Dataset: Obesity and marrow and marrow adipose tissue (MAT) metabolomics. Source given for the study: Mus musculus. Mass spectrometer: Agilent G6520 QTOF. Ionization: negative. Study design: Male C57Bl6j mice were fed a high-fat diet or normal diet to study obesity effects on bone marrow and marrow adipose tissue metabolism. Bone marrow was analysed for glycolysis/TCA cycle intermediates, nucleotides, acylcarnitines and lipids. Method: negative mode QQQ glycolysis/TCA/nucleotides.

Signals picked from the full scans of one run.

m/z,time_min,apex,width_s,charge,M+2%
365.137,2.06,6.3e2,9,-,-
671.307,2.08,6.9e2,13,-,-
484.210,2.08,5.7e2,9,-,-
353.139,2.08,5.2e2,9,-,-
428.178,2.08,4.7e2,9,-,-
659.301,2.10,8.7e2,10,-,-
560.252,2.10,6.8e2,12,-,-
367.139,2.10,6.2e2,11,-,-
245.043,2.10,4.1e2,9,-,-
955.977,2.11,4.5e2,13,-,-
565.296,2.11,3.9e2,6,-,-
539.252,2.13,8.6e2,5,-,-
486.222,2.13,6.6e2,8,-,-
634.293,2.13,5.1e2,6,-,-
430.186,2.13,4.9e2,8,-,-
449.218,2.15,6.1e2,8,-,-
620.266,2.15,4.8e2,13,-,-
546.250,2.15,4.7e2,6,-,-
578.254,2.16,3.8e2,11,-,-
504.222,2.18,7.4e2,5,-,-
632.281,2.18,7.2e2,13,-,-
563.260,2.18,6.4e2,6,-,-
325.108,2.18,5.3e2,8,-,-
763.355,2.23,8.6e2,11,-,-
523.259,2.23,7.7e2,8,-,-
721.327,2.23,6.7e2,8,-,-
663.306,2.23,6.4e2,18,-,-
685.328,2.23,4.8e2,7,-,-
789.376,2.23,4.0e2,5,-,-
729.343,2.25,8.6e2,8,-,-
695.323,2.25,8.5e2,6,-,-
597.293,2.25,8.2e2,8,-,-
687.324,2.25,8.2e2,8,-,-
518.217,2.25,8.1e2,12,-,-
391.193,2.25,8.0e2,8,-,-
761.362,2.25,7.4e2,9,-,-
525.261,2.25,7.1e2,7,-,-
261.058,2.25,6.9e2,27,-,-
777.364,2.25,5.4e2,4,-,-
676.307,2.25,5.1e2,19,-,-
594.270,2.26,7.4e2,5,-,-
643.310,2.26,6.5e2,6,-,-
548.239,2.26,5.9e2,7,-,-
241.217,2.30,6.6e2,5,-,-
277.143,2.38,6.9e2,9,-,-
265.147,2.38,5.8e2,11,-,-
980.021,2.38,4.1e2,19,-,-
473.281,2.41,7.6e2,8,-,-
303.233,2.46,4.7e2,13,-,-
411.112,2.48,6.5e2,11,-,-
241.218,2.48,5.3e2,20,-,-
293.180,2.50,7.3e2,8,-,-
312.907,2.53,5.5e2,13,-,-
336.902,2.53,3.7e2,8,-,-
487.280,2.54,5.5e2,7,-,-
130.087,2.58,5.6e2,13,-,-
461.270,2.59,7.4e2,28,-,-
171.138,2.59,4.0e2,13,-,-
364.891,2.61,6.8e2,18,-,-
367.360,2.61,5.8e2,7,-,-
194.906,2.63,7.9e2,54,-,-
292.894,2.63,7.2e2,17,-,-
272.883,2.63,5.6e2,22,-,-
339.325,2.64,4.9e2,6,-,-
112.051,2.64,3.8e2,22,-,-
259.924,2.66,3.6e2,8,-,-
325.314,2.69,5.6e2,6,-,-
257.932,2.69,5.2e2,8,-,-
396.862,2.71,3.6e2,8,-,-
380.975,2.74,5.4e2,24,-,-
164.837,2.76,8.4e2,41,-,-
119.032,2.76,8.0e2,9,-,-
471.942,2.76,4.7e2,18,-,-
116.072,2.79,7.0e2,35,-,-
174.955,2.83,4.7e2,14,-,-
268.902,2.84,7.7e2,31,-,-
176.046,2.86,7.6e2,21,-,-
503.274,2.86,5.0e2,22,-,-
157.124,2.88,5.3e2,8,-,-
515.281,2.88,4.5e2,16,-,-
329.093,2.89,4.4e2,16,-,-
586.344,2.91,4.9e2,6,-,-
314.908,2.93,5.8e2,18,-,-
289.910,2.93,4.1e2,11,-,-
208.070,2.93,3.9e2,6,-,-
171.138,2.94,6.4e2,9,-,-
327.016,2.94,5.8e2,14,-,-
173.958,2.94,3.5e2,21,-,-
310.900,2.96,8.5e2,7,-,-
199.805,2.96,5.9e2,25,-,-
252.096,2.96,4.6e2,6,-,-
591.290,2.96,4.5e2,10,-,-
529.282,2.98,4.8e2,15,-,-
246.050,2.99,7.3e2,20,-,-
285.102,2.99,4.8e2,11,-,-
153.869,2.99,4.3e2,9,-,-
267.236,3.01,5.8e2,7,-,-
370.871,3.01,4.2e2,32,-,-
111.001,3.01,3.7e2,18,-,-
391.020,3.03,5.8e2,18,-,-
501.263,3.03,5.0e2,37,-,-
257.928,3.03,4.6e2,15,-,-
663.342,3.03,4.2e2,4,-,-
311.909,3.04,5.0e2,11,-,-
515.272,3.04,4.1e2,13,-,-
591.305,3.06,6.5e2,12,-,-
575.303,3.06,4.5e2,12,-,-
130.991,3.06,4.4e2,15,-,-
513.286,3.06,4.1e2,6,-,-
503.267,3.08,5.9e2,21,-,-
517.272,3.08,5.7e2,14,-,-
174.955,3.08,4.0e2,27,-,-
637.330,3.11,3.9e2,8,-,-
535.253,3.11,3.9e2,13,-,-
487.279,3.13,8.4e2,33,-,-
261.055,3.13,7.7e2,7,-,-
176.045,3.13,6.6e2,19,-,-
665.331,3.13,4.6e2,28,-,-
649.341,3.13,3.4e2,8,-,-
533.266,3.14,6.2e2,24,-,-
607.302,3.14,5.7e2,25,-,-
199.804,3.14,5.4e2,9,-,-
471.943,3.14,5.3e2,16,-,-
242.224,3.14,4.7e2,9,-,-
248.044,3.16,8.6e2,56,-,-
459.228,3.16,5.9e2,7,-,-
531.273,3.16,4.4e2,14,-,-
263.056,3.16,4.2e2,16,-,-
329.092,3.16,4.1e2,7,-,-
445.226,3.17,5.4e2,10,-,-
551.273,3.19,4.3e2,8,-,-
153.869,3.21,6.5e2,22,-,-
529.278,3.21,5.0e2,10,-,-
445.219,3.21,4.9e2,13,-,-
663.342,3.21,4.0e2,13,-,-
487.276,3.24,8.1e2,9,-,-
199.806,3.24,6.7e2,46,-,-
489.265,3.24,5.8e2,9,-,-
621.315,3.24,5.7e2,17,-,-
274.053,3.24,4.8e2,46,-,-
447.213,3.24,4.1e2,4,-,-
193.085,3.26,5.3e2,5,-,-
461.254,3.27,7.7e2,27,-,-
246.051,3.27,6.6e2,19,-,-
503.260,3.27,6.4e2,6,-,-
164.835,3.27,5.5e2,6,-,-
478.236,3.27,4.4e2,5,-,-
285.270,3.27,4.3e2,15,-,-
561.288,3.27,4.2e2,25,-,-
547.269,3.27,4.1e2,14,-,-
213.186,3.29,7.2e2,21,-,-
461.248,3.29,5.9e2,9,-,-
486.250,3.29,4.1e2,20,-,-
299.259,3.31,4.0e2,15,-,-
330.921,3.32,8.1e2,66,-,-
339.035,3.32,6.9e2,66,-,-
389.185,3.32,6.3e2,6,-,-
433.205,3.32,5.5e2,7,-,-
519.261,3.32,5.4e2,21,-,-
577.291,3.32,4.0e2,9,-,-
535.273,3.34,5.4e2,17,-,-
549.263,3.34,4.4e2,10,-,-
230.987,3.34,3.8e2,12,-,-
332.919,3.36,4.8e2,27,-,-
277.141,3.36,4.2e2,10,-,-
391.016,3.37,6.1e2,13,-,-
329.096,3.37,5.9e2,21,-,-
529.280,3.37,4.9e2,13,-,-
327.016,3.37,4.6e2,11,-,-
635.334,3.37,4.5e2,13,-,-
285.096,3.39,4.8e2,6,-,-
473.241,3.39,4.4e2,6,-,-
491.246,3.41,5.0e2,10,-,-
463.230,3.41,4.4e2,12,-,-
372.136,3.41,4.3e2,23,-,-
493.233,3.42,6.7e2,4,-,-
507.248,3.42,5.4e2,14,-,-
314.906,3.42,5.1e2,24,-,-
387.200,3.44,5.2e2,12,-,-
282.253,3.44,4.5e2,15,-,-
515.266,3.44,4.2e2,5,-,-
478.239,3.46,5.2e2,6,-,-
461.245,3.47,8.6e2,24,-,-
551.272,3.47,8.4e2,26,-,-
176.048,3.47,4.9e2,8,-,-
433.213,3.47,4.3e2,5,-,-
198.955,3.47,4.1e2,31,-,-
257.931,3.49,6.1e2,19,-,-
535.264,3.49,5.8e2,6,-,-
445.224,3.49,5.7e2,27,-,-
495.209,3.49,4.2e2,9,-,-
404.205,3.49,3.6e2,6,-,-
461.253,3.51,7.7e2,7,-,-
208.073,3.51,5.6e2,33,-,-
459.230,3.51,5.6e2,12,-,-
472.238,3.51,4.0e2,8,-,-
381.135,3.51,3.4e2,6,-,-
487.284,3.52,8.3e2,7,-,-
373.188,3.52,7.9e2,12,-,-
119.035,3.54,6.4e2,14,-,-
521.260,3.54,6.3e2,31,-,-
489.268,3.54,5.8e2,17,-,-
561.286,3.54,3.8e2,4,-,-
421.208,3.56,7.2e2,7,-,-
366.891,3.56,6.5e2,12,-,-
325.186,3.56,6.2e2,21,-,-
621.322,3.56,5.3e2,15,-,-
164.836,3.57,6.3e2,19,-,-
387.196,3.57,4.2e2,5,-,-
447.226,3.59,8.4e2,24,-,-
493.233,3.59,8.2e2,14,-,-
501.266,3.59,5.5e2,10,-,-
431.200,3.59,4.8e2,17,-,-
388.133,3.59,4.8e2,20,-,-
537.259,3.59,4.1e2,11,-,-
173.957,3.59,4.0e2,27,-,-
257.936,3.61,4.9e2,9,-,-
401.196,3.61,4.8e2,10,-,-
346.877,3.61,3.4e2,23,-,-
155.866,3.61,3.4e2,8,-,-
130.992,3.62,5.4e2,27,-,-
330.972,3.62,4.0e2,9,-,-
185.152,3.64,4.5e2,4,-,-
217.054,3.66,7.1e2,14,-,-
567.273,3.66,3.5e2,11,-,-
316.062,3.67,3.5e2,9,-,-
623.317,3.69,4.6e2,35,-,-
519.265,3.69,4.4e2,17,-,-
285.100,3.69,4.2e2,14,-,-
329.160,3.71,5.9e2,13,-,-
489.259,3.71,5.5e2,7,-,-
463.244,3.71,5.0e2,7,-,-
289.909,3.71,4.9e2,25,-,-
285.272,3.71,4.7e2,17,-,-
486.258,3.71,4.5e2,9,-,-
311.168,3.72,6.9e2,61,-,-
396.866,3.72,5.9e2,55,-,-
477.243,3.72,4.3e2,6,-,-
195.812,3.74,7.4e2,6,-,-
419.199,3.76,8.4e2,10,-,-
503.273,3.76,5.8e2,40,-,-
356.995,3.76,5.6e2,9,-,-
270.898,3.76,5.1e2,48,-,-
621.314,3.76,4.7e2,10,-,-
488.262,3.76,3.7e2,13,-,-
366.888,3.77,7.9e2,184,-,-
421.219,3.77,6.1e2,32,-,-
459.228,3.77,5.4e2,8,-,-
531.282,3.77,3.5e2,6,-,-
461.256,3.79,6.5e2,16,-,-
265.146,3.79,4.8e2,7,-,-
591.299,3.79,3.4e2,12,-,-
403.194,3.80,6.8e2,11,-,-
193.086,3.82,8.7e2,31,-,-
487.282,3.82,7.3e2,38,-,-
311.905,3.82,6.0e2,27,-,-
327.017,3.82,5.8e2,32,-,-
389.187,3.82,5.2e2,14,-,-
325.185,3.82,4.0e2,8,-,-
257.931,3.84,5.4e2,21,-,-
329.097,3.85,5.3e2,24,-,-
370.865,3.85,3.6e2,10,-,-
517.262,3.87,4.5e2,11,-,-
119.035,3.89,7.0e2,11,-,-
194.909,3.89,6.6e2,14,-,-
345.092,3.90,6.7e2,47,-,-
274.052,3.90,5.7e2,14,-,-
339.037,3.92,5.2e2,6,-,-
403.198,3.94,5.8e2,18,-,-
470.253,3.94,4.8e2,16,-,-
433.209,3.94,4.1e2,6,-,-
380.975,3.94,3.7e2,8,-,-
164.835,3.95,6.6e2,18,-,-
486.253,3.97,4.2e2,6,-,-
290.909,3.97,3.5e2,9,-,-
173.958,3.99,4.0e2,9,-,-
153.868,4.00,5.0e2,68,-,-
174.956,4.00,4.2e2,10,-,-
112.051,4.02,3.9e2,6,-,-
285.270,4.02,3.4e2,5,-,-
209.935,4.04,5.7e2,51,-,-
489.273,4.04,4.3e2,22,-,-
293.894,4.04,4.1e2,9,-,-
332.918,4.05,5.1e2,5,-,-
282.253,4.07,5.1e2,28,-,-
330.918,4.09,8.0e2,19,-,-
311.909,4.09,4.8e2,57,-,-
119.031,4.09,4.5e2,7,-,-
380.980,4.09,4.2e2,8,-,-
503.264,4.09,3.6e2,12,-,-
447.229,4.10,4.0e2,9,-,-
396.868,4.12,6.1e2,41,-,-
370.872,4.12,5.8e2,20,-,-
116.072,4.12,5.8e2,74,-,-
176.045,4.14,8.1e2,81,-,-
126.953,4.14,4.6e2,12,-,-
359.170,4.15,8.1e2,26,-,-
259.117,4.15,5.2e2,14,-,-
461.268,4.15,4.6e2,16,-,-
164.837,4.17,7.3e2,41,-,-
314.910,4.17,4.2e2,6,-,-
372.139,4.17,3.4e2,10,-,-
325.187,4.19,4.4e2,5,-,-
289.910,4.22,6.3e2,11,-,-
327.015,4.22,4.8e2,8,-,-
112.052,4.22,4.6e2,8,-,-
470.258,4.24,4.8e2,17,-,-
330.980,4.24,4.5e2,9,-,-
361.189,4.24,3.7e2,9,-,-
171.138,4.25,7.4e2,13,-,-
339.036,4.25,7.0e2,14,-,-
110.982,4.25,5.8e2,8,-,-
293.183,4.27,3.7e2,9,-,-
168.990,4.30,6.5e2,57,-,-
325.182,4.30,4.9e2,27,-,-
293.891,4.30,4.1e2,9,-,-
339.040,4.32,7.4e2,10,-,-
309.103,4.32,3.7e2,7,-,-
209.066,4.34,3.4e2,14,-,-
208.069,4.35,3.9e2,24,-,-
361.185,4.35,3.7e2,8,-,-
285.108,4.39,4.3e2,14,-,-
341.036,4.39,4.1e2,9,-,-
388.134,4.39,4.0e2,9,-,-
470.250,4.40,4.1e2,10,-,-
297.151,4.40,3.7e2,9,-,-
173.957,4.42,5.1e2,14,-,-
332.917,4.42,4.5e2,18,-,-
345.097,4.43,7.1e2,6,-,-
209.936,4.43,6.2e2,48,-,-
270.902,4.43,4.6e2,11,-,-
290.907,4.43,4.5e2,11,-,-
356.998,4.43,4.2e2,8,-,-
403.199,4.43,3.6e2,11,-,-
339.034,4.45,6.5e2,11,-,-
59.014,4.45,4.1e2,4,-,-
180.990,4.47,6.3e2,4,-,-
198.955,4.48,7.4e2,37,-,-
329.095,4.48,5.7e2,29,-,-
171.102,4.48,4.0e2,14,-,-
173.081,4.48,3.6e2,8,-,-
253.023,4.48,3.5e2,8,-,-
194.907,4.50,7.9e2,22,-,-
257.933,4.50,4.5e2,7,-,-
503.274,4.50,4.1e2,16,-,-
293.180,4.50,3.5e2,16,-,-
346.877,4.52,4.5e2,12,-,-
380.976,4.52,4.3e2,24,-,-
314.904,4.52,4.1e2,12,-,-
501.268,4.52,4.1e2,12,-,-
396.872,4.53,5.4e2,6,-,-
461.268,4.53,5.1e2,7,-,-
388.136,4.53,4.2e2,5,-,-
274.052,4.55,7.3e2,11,-,-
421.226,4.55,6.5e2,65,-,-
171.138,4.55,4.9e2,18,-,-
275.116,4.57,5.3e2,6,-,-
243.123,4.57,4.3e2,17,-,-
174.958,4.58,4.9e2,6,-,-
276.931,4.58,4.1e2,10,-,-
257.931,4.60,6.5e2,45,-,-
270.897,4.60,5.1e2,22,-,-
241.218,4.62,4.6e2,11,-,-
372.139,4.62,4.1e2,20,-,-
208.074,4.63,4.8e2,20,-,-
489.273,4.65,4.9e2,10,-,-
119.033,4.67,6.7e2,34,-,-
289.134,4.67,3.9e2,5,-,-
274.051,4.68,5.9e2,9,-,-
289.910,4.68,5.5e2,15,-,-
339.036,4.70,7.9e2,13,-,-
311.173,4.70,5.7e2,18,-,-
282.252,4.70,4.0e2,17,-,-
487.284,4.72,7.2e2,24,-,-
269.245,4.72,4.4e2,9,-,-
586.346,4.72,3.6e2,17,-,-
515.280,4.72,3.6e2,11,-,-
350.859,4.73,4.1e2,10,-,-
275.111,4.73,3.6e2,12,-,-
461.266,4.75,4.8e2,7,-,-
388.132,4.75,4.2e2,16,-,-
309.102,4.75,3.4e2,14,-,-
116.071,4.77,5.1e2,17,-,-
341.033,4.77,4.9e2,18,-,-
311.912,4.77,4.5e2,5,-,-
215.093,4.78,8.2e2,29,-,-
289.915,4.78,4.7e2,9,-,-
356.995,4.80,4.5e2,6,-,-
129.093,4.80,4.3e2,9,-,-
274.054,4.82,7.0e2,7,-,-
339.041,4.82,6.2e2,6,-,-
503.275,4.82,3.7e2,17,-,-
263.058,4.83,3.4e2,5,-,-
345.100,4.85,7.2e2,14,-,-
396.867,4.85,5.5e2,56,-,-
59.014,4.85,4.0e2,22,-,-
502.252,4.85,3.6e2,5,-,-
290.909,4.87,4.6e2,23,-,-
327.017,4.88,6.4e2,31,-,-
195.814,4.88,6.2e2,10,-,-
